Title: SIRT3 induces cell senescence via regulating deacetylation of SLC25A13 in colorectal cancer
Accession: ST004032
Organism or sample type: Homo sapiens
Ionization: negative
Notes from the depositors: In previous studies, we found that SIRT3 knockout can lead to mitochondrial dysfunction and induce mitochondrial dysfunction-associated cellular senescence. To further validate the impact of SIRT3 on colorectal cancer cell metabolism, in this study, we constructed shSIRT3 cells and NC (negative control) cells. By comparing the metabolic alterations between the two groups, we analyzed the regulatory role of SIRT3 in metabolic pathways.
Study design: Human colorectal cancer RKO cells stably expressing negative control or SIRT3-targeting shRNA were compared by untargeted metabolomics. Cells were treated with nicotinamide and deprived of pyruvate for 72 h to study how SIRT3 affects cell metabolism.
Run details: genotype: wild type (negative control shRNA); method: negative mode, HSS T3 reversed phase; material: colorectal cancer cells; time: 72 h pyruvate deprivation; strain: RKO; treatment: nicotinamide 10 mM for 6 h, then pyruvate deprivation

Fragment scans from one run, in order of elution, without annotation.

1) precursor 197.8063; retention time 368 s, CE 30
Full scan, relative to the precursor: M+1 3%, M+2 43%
strong (>30%): 160.8403 162.8373 197.8063
medium (5-30%): 103.9183
weak (<5%): 141.9108

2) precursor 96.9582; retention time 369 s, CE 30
strong (>30%): 78.9572 96.9582

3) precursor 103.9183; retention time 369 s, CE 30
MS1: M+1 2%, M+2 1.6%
strong (>30%): 103.9183
medium (5-30%): 72.9912 75.0069
weak (<5%): 59.0120 74.0229 87.9234

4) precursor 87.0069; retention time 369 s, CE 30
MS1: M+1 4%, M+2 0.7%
strong (>30%): 87.0069
weak (<5%): 59.0119 65.3954 70.1344 70.1377 71.3591 72.8685

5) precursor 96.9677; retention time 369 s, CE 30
strong (>30%): 78.9572
medium (5-30%): 96.9678

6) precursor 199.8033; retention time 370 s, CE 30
strong (>30%): 162.8373 164.8343 199.8034
medium (5-30%): 103.9183 110.9681
weak (<5%): 88.9859 143.9076

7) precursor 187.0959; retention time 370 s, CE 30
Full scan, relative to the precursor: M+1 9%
strong (>30%): 125.0953 141.8663 187.0957
medium (5-30%): 59.0119 99.9239 115.9188 116.9263 125.8713 157.8613 159.8772

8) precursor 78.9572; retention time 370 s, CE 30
strong (>30%): 78.9572
medium (5-30%): 67.5045
weak (<5%): 63.9606 67.5086

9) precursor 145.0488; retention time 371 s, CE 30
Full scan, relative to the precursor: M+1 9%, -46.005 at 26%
strong (>30%): 83.0484 101.0590 102.0329 145.0488
medium (5-30%): 73.0275 81.0325 99.0794 102.0538 127.0384 128.9879

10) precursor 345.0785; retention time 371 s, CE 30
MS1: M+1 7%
strong (>30%): 61.9866 282.0829
medium (5-30%): 78.9572 150.0402 283.0872
weak (<5%): 99.9237

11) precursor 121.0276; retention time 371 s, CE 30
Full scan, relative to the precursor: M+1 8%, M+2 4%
strong (>30%): 121.0276
medium (5-30%): 94.0279
weak (<5%): 66.0329 93.0326 108.0197

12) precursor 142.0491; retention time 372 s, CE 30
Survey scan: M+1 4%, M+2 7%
strong (>30%): 142.0491
medium (5-30%): 99.0428 99.0792

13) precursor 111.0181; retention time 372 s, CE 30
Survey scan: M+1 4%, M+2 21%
strong (>30%): 111.0181
weak (<5%): 50.0638 67.0284 68.0123 70.0107 70.0279 78.0722 83.0482

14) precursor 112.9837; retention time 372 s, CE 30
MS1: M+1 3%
strong (>30%): 68.9939
medium (5-30%): 69.0328 85.0276

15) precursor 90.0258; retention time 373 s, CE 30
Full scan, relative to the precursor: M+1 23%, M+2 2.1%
strong (>30%): 90.0259
medium (5-30%): 60.9915 61.9947 62.9955
weak (<5%): 72.0154

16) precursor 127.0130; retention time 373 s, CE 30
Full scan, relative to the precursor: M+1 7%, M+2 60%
strong (>30%): 127.0131
medium (5-30%): 82.0279 83.0482
weak (<5%): 56.0827 74.8857 84.0436 85.0276

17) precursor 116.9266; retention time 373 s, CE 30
strong (>30%): 73.0277 116.9267
medium (5-30%): 74.0229 99.0069 99.9239
weak (<5%): 59.0121 72.0073

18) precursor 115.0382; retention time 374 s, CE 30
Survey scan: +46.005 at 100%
strong (>30%): 59.0121 71.0483 72.0435 74.0229 88.0384 98.0228 99.9236 115.0381
medium (5-30%): 97.0272 99.0068

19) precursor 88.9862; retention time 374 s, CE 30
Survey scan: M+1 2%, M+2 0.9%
strong (>30%): 60.9913 88.9862
medium (5-30%): 71.0119

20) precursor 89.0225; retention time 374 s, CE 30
strong (>30%): 60.9913 89.0226
weak (<5%): 71.0121 87.0069

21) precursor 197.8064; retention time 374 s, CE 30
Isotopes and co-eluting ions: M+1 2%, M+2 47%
strong (>30%): 160.8403 162.8374 197.8064
medium (5-30%): 103.9184
weak (<5%): 141.9106

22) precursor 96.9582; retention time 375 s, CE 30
strong (>30%): 78.9572 96.9582

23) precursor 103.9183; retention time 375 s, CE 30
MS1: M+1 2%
strong (>30%): 103.9183
medium (5-30%): 59.0119 72.9913 75.0070
weak (<5%): 69.9955 87.9235

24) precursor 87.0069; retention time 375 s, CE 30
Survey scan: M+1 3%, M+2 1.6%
strong (>30%): 87.0069
weak (<5%): 56.5654 59.0121 70.1355 83.4260

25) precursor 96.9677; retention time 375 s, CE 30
strong (>30%): 78.9572
medium (5-30%): 96.9677

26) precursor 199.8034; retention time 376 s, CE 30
strong (>30%): 162.8373 164.8343 199.8034
medium (5-30%): 103.9184 110.9681
weak (<5%): 88.9860 143.9075

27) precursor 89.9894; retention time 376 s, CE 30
strong (>30%): 60.9913 61.9947 89.9896
medium (5-30%): 62.9956 71.0273

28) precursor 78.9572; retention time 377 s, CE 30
strong (>30%): 78.9572
weak (<5%): 63.9606 69.3392

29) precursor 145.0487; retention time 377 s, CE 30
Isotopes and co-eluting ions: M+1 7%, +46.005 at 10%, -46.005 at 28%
strong (>30%): 83.0485 99.0796 101.0588 145.0489
medium (5-30%): 99.0431 102.0327 102.0545 115.9189 118.0282 118.0389

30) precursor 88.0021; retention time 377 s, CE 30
strong (>30%): 60.9913
medium (5-30%): 71.0119

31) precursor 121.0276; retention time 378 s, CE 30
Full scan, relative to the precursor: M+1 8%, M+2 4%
strong (>30%): 121.0276
medium (5-30%): 94.0279
weak (<5%): 66.0330 93.0325 108.0197

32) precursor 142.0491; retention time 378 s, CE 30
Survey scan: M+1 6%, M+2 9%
strong (>30%): 142.0491
medium (5-30%): 70.0729 99.0431
weak (<5%): 99.0800

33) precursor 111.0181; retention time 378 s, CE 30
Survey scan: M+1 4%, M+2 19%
strong (>30%): 111.0181
weak (<5%): 62.9860 67.0170 67.0282 68.0122 70.0101 70.0278 83.0120 83.0484

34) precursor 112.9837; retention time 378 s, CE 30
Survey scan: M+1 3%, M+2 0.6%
strong (>30%): 68.9939
medium (5-30%): 69.0328 85.0276

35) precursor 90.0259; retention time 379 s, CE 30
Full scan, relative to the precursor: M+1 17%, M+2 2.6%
strong (>30%): 90.0259
medium (5-30%): 60.9912 61.9946 62.9955
weak (<5%): 78.9619

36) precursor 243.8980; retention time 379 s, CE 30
strong (>30%): 61.9866 197.9049 243.8978
medium (5-30%): 124.8890

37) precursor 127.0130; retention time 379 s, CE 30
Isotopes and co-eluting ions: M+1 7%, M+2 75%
strong (>30%): 127.0130
medium (5-30%): 82.0280 83.0483 84.0436 99.0068
weak (<5%): 85.0278

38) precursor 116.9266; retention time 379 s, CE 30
strong (>30%): 73.0277 116.9266
medium (5-30%): 74.0229 99.0069 99.9239
weak (<5%): 59.0121 72.0073

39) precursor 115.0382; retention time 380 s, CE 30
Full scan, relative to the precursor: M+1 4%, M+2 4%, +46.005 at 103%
strong (>30%): 59.0121 71.0483 72.0434 74.0229 88.0385 98.0229 99.9237 115.0380
medium (5-30%): 70.0278 97.0275

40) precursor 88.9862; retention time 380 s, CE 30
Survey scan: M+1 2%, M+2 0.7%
strong (>30%): 60.9913 88.9862
medium (5-30%): 71.0119

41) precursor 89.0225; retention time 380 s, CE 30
strong (>30%): 60.9913 89.0225
weak (<5%): 71.0119 87.0066

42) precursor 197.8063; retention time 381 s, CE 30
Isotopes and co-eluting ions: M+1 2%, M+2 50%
strong (>30%): 160.8403 162.8373 197.8063
medium (5-30%): 103.9183
weak (<5%): 141.9108

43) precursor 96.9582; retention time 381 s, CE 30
strong (>30%): 78.9572 96.9582

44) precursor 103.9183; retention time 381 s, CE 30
strong (>30%): 103.9184
medium (5-30%): 72.9914 75.0069
weak (<5%): 59.0120 74.0227 83.1139 87.9237

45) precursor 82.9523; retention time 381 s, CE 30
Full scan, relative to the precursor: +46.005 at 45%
strong (>30%): 82.9523
weak (<5%): 66.9574

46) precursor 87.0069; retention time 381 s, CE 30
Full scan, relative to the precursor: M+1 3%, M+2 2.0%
strong (>30%): 87.0069
weak (<5%): 59.0120 63.7619 69.2531 69.2567 83.5901

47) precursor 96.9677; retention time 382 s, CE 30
strong (>30%): 78.9572
medium (5-30%): 96.9678

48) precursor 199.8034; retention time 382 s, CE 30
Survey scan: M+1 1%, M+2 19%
strong (>30%): 162.8373 164.8344 199.8034
medium (5-30%): 103.9183 110.9680
weak (<5%): 88.9859 143.9074

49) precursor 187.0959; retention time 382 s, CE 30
strong (>30%): 125.0953 141.8662 187.0956
medium (5-30%): 61.9865 99.9238 115.9190 125.8713 126.0987 157.8612 159.8770

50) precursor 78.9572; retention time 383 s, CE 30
strong (>30%): 78.9572
weak (<5%): 63.9606 67.5034 67.5075

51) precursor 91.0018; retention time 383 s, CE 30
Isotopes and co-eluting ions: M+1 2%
strong (>30%): 62.9955
medium (5-30%): 65.9192

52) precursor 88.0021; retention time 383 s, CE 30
strong (>30%): 60.9913

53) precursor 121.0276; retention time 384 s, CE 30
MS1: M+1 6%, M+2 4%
strong (>30%): 121.0276
medium (5-30%): 94.0280
weak (<5%): 66.0330 108.0197

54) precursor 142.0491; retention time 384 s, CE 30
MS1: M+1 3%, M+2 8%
strong (>30%): 142.0491
medium (5-30%): 99.0429 114.0545
weak (<5%): 59.0121 119.1571

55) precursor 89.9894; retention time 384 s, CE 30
strong (>30%): 60.9913 61.9947 62.9955 89.9897
medium (5-30%): 71.0277 72.0155

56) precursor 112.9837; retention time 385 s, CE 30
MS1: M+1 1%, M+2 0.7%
strong (>30%): 68.9939
medium (5-30%): 69.0328 85.0277

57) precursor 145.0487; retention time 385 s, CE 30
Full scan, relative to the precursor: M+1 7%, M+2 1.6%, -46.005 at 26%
strong (>30%): 83.0483 101.0589 102.0330 145.0480
medium (5-30%): 59.0119 99.0796 101.9499 102.0540

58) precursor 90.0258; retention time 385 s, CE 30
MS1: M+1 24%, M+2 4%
strong (>30%): 90.0259
medium (5-30%): 60.9913 61.9947 62.9955
weak (<5%): 63.9662 71.0274

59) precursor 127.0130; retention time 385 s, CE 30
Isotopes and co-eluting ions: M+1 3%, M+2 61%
strong (>30%): 127.0129
medium (5-30%): 82.0278 83.0486 84.0435 86.0229
weak (<5%): 50.0328 73.8827 102.0589

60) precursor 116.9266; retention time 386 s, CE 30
strong (>30%): 73.0277 116.9267
medium (5-30%): 74.0229 99.0071 99.9240
weak (<5%): 59.0121 72.0072

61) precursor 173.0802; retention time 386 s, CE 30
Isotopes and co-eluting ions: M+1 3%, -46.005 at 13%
strong (>30%): 111.0797 173.0802
medium (5-30%): 59.0120 61.9865 112.0830 115.9188 127.1108 128.8761 129.0901 154.9457

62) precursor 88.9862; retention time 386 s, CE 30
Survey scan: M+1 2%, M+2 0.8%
strong (>30%): 60.9913 88.9862
medium (5-30%): 71.0120
weak (<5%): 87.0068

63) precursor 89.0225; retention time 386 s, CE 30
strong (>30%): 60.9913 89.0226
weak (<5%): 71.0120

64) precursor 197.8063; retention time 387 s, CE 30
strong (>30%): 160.8403 162.8373 197.8064
medium (5-30%): 103.9184
weak (<5%): 141.9107

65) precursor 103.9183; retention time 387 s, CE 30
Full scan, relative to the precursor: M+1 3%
strong (>30%): 103.9183
medium (5-30%): 59.0120 72.9913 75.0068
weak (<5%): 76.0447 87.9235

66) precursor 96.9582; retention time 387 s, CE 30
strong (>30%): 78.9572 96.9582

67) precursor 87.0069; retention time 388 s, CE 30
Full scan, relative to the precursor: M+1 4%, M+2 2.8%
strong (>30%): 87.0069
weak (<5%): 59.0121 67.9986

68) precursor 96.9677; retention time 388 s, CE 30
strong (>30%): 78.9572
medium (5-30%): 96.9678

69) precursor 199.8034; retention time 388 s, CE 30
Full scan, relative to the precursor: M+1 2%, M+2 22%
strong (>30%): 162.8373 164.8344 199.8034
medium (5-30%): 103.9183 110.9682
weak (<5%): 88.9860 139.1110 143.9078

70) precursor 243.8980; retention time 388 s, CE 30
strong (>30%): 61.9866 197.9048 243.8981
medium (5-30%): 124.8894

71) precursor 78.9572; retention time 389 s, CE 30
strong (>30%): 78.9572
weak (<5%): 63.9607

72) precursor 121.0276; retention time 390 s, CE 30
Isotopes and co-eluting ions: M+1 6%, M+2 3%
strong (>30%): 121.0276
medium (5-30%): 94.0279
weak (<5%): 66.0332 93.0327 108.0197

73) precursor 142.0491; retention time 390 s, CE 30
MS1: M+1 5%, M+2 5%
strong (>30%): 142.0490
medium (5-30%): 99.0432 114.0537
weak (<5%): 99.0788 106.1112

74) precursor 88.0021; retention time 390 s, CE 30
strong (>30%): 60.9913

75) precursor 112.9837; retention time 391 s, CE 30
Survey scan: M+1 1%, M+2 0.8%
strong (>30%): 68.9938
medium (5-30%): 69.0327 85.0277 112.9837

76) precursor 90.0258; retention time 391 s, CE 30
strong (>30%): 90.0258
medium (5-30%): 60.9912 61.9946

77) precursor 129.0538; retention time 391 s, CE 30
strong (>30%): 61.9866 85.0276 86.0593 88.0386 101.0225
medium (5-30%): 58.0280 59.0121 86.0229 112.0383 129.0538

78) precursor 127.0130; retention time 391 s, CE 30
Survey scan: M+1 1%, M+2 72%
strong (>30%): 82.0279 127.0130
medium (5-30%): 83.0480 84.0434 86.0230
weak (<5%): 67.0467

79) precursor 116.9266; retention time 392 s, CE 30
strong (>30%): 73.0277 116.9266
medium (5-30%): 74.0228 99.0069 99.9239
weak (<5%): 59.0122 72.0072

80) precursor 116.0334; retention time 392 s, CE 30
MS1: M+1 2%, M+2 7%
strong (>30%): 73.0277
medium (5-30%): 59.0122 72.0436 74.0229 99.0068 99.9239 116.0333

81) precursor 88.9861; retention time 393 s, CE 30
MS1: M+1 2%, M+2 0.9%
strong (>30%): 60.9913 88.9862
medium (5-30%): 71.0119

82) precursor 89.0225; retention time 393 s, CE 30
strong (>30%): 60.9913 89.0225
weak (<5%): 71.0120 87.0068

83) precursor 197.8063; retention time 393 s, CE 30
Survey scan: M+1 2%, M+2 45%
strong (>30%): 160.8403 162.8373 197.8063
medium (5-30%): 103.9183 141.9106

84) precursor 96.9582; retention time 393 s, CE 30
strong (>30%): 78.9572 96.9582

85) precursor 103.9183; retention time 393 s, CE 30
strong (>30%): 103.9183
medium (5-30%): 59.0121 72.9912 75.0070
weak (<5%): 61.9690 63.0134 85.9278 87.9234

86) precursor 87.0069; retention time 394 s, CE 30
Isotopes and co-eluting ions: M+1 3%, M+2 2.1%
strong (>30%): 87.0069
medium (5-30%): 59.0120
weak (<5%): 56.3506 59.5917 63.4242 70.1329

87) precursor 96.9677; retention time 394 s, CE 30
strong (>30%): 78.9572
medium (5-30%): 96.9678

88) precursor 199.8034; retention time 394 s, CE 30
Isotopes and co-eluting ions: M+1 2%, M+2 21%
strong (>30%): 162.8373 164.8344 199.8034
medium (5-30%): 103.9182 110.9680
weak (<5%): 88.9864 143.9077

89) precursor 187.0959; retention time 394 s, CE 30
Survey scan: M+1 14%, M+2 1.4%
strong (>30%): 125.0953 187.0956
medium (5-30%): 61.9866 99.9239 115.9187 125.8713 141.8663 157.8613 159.8766
weak (<5%): 126.0985

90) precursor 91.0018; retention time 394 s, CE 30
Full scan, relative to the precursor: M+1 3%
strong (>30%): 60.9915 62.9956
medium (5-30%): 65.0126

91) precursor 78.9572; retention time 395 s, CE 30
strong (>30%): 78.9572
weak (<5%): 63.9606 68.7511

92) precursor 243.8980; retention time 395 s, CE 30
strong (>30%): 61.9866 197.9046 243.8980
medium (5-30%): 124.8895

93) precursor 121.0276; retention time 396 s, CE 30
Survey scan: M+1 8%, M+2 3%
strong (>30%): 121.0276
medium (5-30%): 94.0280
weak (<5%): 66.0330 93.0326 108.0195

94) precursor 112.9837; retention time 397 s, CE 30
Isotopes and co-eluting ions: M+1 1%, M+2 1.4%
strong (>30%): 68.9938 85.0275
medium (5-30%): 69.0329
weak (<5%): 112.9836

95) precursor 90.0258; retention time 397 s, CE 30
strong (>30%): 90.0259
medium (5-30%): 60.9912 61.9947 62.9958
weak (<5%): 59.9384 72.0154

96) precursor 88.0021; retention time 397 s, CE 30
strong (>30%): 60.9913
medium (5-30%): 71.0120

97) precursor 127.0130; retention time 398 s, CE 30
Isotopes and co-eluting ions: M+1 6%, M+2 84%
strong (>30%): 127.0130
medium (5-30%): 82.0278 83.0483 84.0434 86.9630
weak (<5%): 76.9054 83.0117

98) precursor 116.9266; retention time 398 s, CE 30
strong (>30%): 73.0277 116.9266
medium (5-30%): 74.0229 99.0068 99.9239
weak (<5%): 59.0121 72.0072

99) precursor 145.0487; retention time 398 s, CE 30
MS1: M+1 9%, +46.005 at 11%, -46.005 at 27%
strong (>30%): 83.0483 101.0589 102.0329 145.0484
medium (5-30%): 59.0118 99.0793 102.0542 138.0650

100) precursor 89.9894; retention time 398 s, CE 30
strong (>30%): 60.9914 61.9946 62.9954 89.9895
medium (5-30%): 72.0152

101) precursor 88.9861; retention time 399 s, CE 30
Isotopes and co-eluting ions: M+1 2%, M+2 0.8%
strong (>30%): 60.9913 88.9861
medium (5-30%): 71.0122
weak (<5%): 87.0069

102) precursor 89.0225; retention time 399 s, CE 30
strong (>30%): 60.9913 89.0225
weak (<5%): 71.0121 87.0069

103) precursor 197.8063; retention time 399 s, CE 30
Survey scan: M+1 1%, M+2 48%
strong (>30%): 160.8403 162.8373 197.8064
medium (5-30%): 103.9183
weak (<5%): 141.9107

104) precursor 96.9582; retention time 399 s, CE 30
strong (>30%): 78.9572 96.9582

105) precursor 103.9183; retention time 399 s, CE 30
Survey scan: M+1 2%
strong (>30%): 103.9183
medium (5-30%): 59.0120 72.9912 75.0069
weak (<5%): 63.0353 72.0072 74.0229 87.9232

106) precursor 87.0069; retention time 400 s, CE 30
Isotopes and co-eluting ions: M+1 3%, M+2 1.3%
strong (>30%): 87.0069
weak (<5%): 51.9529 59.0121 72.0294 84.9490

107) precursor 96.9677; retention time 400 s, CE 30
strong (>30%): 78.9572
medium (5-30%): 96.9678

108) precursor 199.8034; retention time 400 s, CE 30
strong (>30%): 162.8373 164.8344 199.8034
medium (5-30%): 88.9860 103.9183 110.9680
weak (<5%): 139.1105 143.9075

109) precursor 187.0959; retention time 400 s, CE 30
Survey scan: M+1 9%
strong (>30%): 125.0953 141.8662 187.0958
medium (5-30%): 97.0638 99.9239 115.9189 125.8713 126.0987 157.8610 159.8771

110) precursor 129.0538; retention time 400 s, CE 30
strong (>30%): 61.9865 85.0276 86.0593 88.0385 101.0226
medium (5-30%): 58.0279 59.0120 86.0311 112.0384 129.0536

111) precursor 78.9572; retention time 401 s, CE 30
strong (>30%): 78.9572
weak (<5%): 63.9608 69.3399

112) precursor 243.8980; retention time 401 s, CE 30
strong (>30%): 61.9866 197.9048 243.8979
medium (5-30%): 124.8893

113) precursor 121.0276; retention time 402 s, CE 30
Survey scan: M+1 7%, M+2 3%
strong (>30%): 121.0276
medium (5-30%): 94.0279
weak (<5%): 66.0330 93.0326 108.0197

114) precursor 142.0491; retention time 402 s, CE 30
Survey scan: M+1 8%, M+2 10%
strong (>30%): 142.0491
medium (5-30%): 68.9024 99.0431
weak (<5%): 99.0794

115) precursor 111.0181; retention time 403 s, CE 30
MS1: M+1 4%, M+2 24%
strong (>30%): 111.0181
weak (<5%): 67.0170 67.0282 68.0124 70.0113 78.9572 83.0118

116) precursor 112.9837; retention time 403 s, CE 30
strong (>30%): 68.9938 69.0327
medium (5-30%): 85.0277

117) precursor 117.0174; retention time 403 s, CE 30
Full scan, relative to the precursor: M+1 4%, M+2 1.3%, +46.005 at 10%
strong (>30%): 73.0277
medium (5-30%): 59.0120 72.0073 74.0229 99.0069 99.9239 117.0174

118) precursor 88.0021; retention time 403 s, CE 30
strong (>30%): 60.9913
